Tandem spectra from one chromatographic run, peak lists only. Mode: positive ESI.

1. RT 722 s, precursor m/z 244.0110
strong (>30%): 54.971 84.086 99.099 144.988 161.028 162.919 171.070 188.988 204.019 227.079
medium (5-30%): 56.015 81.076 83.038 104.996 106.933 118.991 121.056 129.041 135.068 142.911 148.968 157.030 159.093 185.026 199.039 203.089 217.060 221.840

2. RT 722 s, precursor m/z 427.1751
strong (>30%): 203.126
medium (5-30%): 56.975 71.062 121.098 133.124 139.140 185.107

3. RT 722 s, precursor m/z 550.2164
strong (>30%): 221.038 222.033 223.168 224.919 225.971 238.939 240.053 242.036 372.082
medium (5-30%): 148.963 166.834 224.066 227.155 239.264 240.782 241.205 295.210 295.803 297.050 298.912 299.726 301.197 302.037 356.145 360.090 371.043 412.292 437.092

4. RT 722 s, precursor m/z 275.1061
strong (>30%): 95.099 105.046 197.042 218.977 257.155
medium (5-30%): 56.937 69.041 71.021 81.002 85.055 87.960 107.046 109.042 120.985 122.945 134.919 145.015 147.012 148.924 159.010 161.185 172.962 201.016 203.123 215.230 229.077 233.088 247.070

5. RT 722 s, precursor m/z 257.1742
strong (>30%): 56.952 68.967 70.945 81.016 82.999 95.073 99.085 101.014 105.138 107.075 110.987 119.123 129.061 133.111 157.027 158.992 172.984 175.164 185.116 189.201 199.058 201.212 203.108 213.143 215.169 217.040 231.108 241.168

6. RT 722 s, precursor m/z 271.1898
strong (>30%): 54.898 56.965 66.969 68.959 71.054 80.974 83.108 88.003 94.976 105.017 107.090 121.008 123.113 130.071 142.080 144.952 147.151 158.892 189.171 211.163 213.087 228.935 243.096 253.050
medium (5-30%): 85.006 97.085 165.043 171.122

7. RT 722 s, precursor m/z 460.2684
strong (>30%): 358.989 429.104
medium (5-30%): 72.968 91.016 119.048 120.039 148.954 166.959 225.072 340.961 445.100

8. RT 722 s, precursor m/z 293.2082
strong (>30%): 101.071 123.021
medium (5-30%): 56.983 58.969 84.976 95.046 102.047 107.115 121.116 132.967 135.115 137.103 145.082 149.004 151.017 161.076 163.104 174.905 177.187 180.924 191.041 193.194 202.137 219.000 232.979 237.082 257.117 275.096

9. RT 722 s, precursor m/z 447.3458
strong (>30%): 133.066 297.153
medium (5-30%): 119.127 135.033 150.965 279.128
weak (<5%): 129.026

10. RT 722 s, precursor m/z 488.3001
strong (>30%): 74.063 119.059
medium (5-30%): 135.139 281.055 415.223

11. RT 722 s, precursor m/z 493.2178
strong (>30%): 119.121
medium (5-30%): 68.965 84.969 111.070 117.996 120.066 129.076 133.072 134.114 135.089 147.133 150.119 180.087 195.989 266.196 279.135 430.204 476.273
weak (<5%): 80.968 83.039 90.987

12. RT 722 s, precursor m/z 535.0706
strong (>30%): 61.912
medium (5-30%): 90.998 102.133 119.077 120.135 121.141 123.121 148.988 151.047 167.054 168.992 184.164 202.165 221.021 223.003 225.111 226.993 238.952 240.097 241.118 298.998 328.945 371.246 413.127 418.766 419.184 489.072 517.990

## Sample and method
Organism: Homo sapiens
Acquired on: Orbitrap Eclipse
Study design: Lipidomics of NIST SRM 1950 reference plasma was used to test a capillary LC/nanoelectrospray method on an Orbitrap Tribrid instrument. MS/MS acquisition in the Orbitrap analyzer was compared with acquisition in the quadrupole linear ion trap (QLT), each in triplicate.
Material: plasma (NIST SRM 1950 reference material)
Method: MS/MS in quadrupole linear ion trap
Project: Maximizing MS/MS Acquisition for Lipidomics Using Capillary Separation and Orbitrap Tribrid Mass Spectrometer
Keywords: lipidomics, nanoLC, tribrid instrument
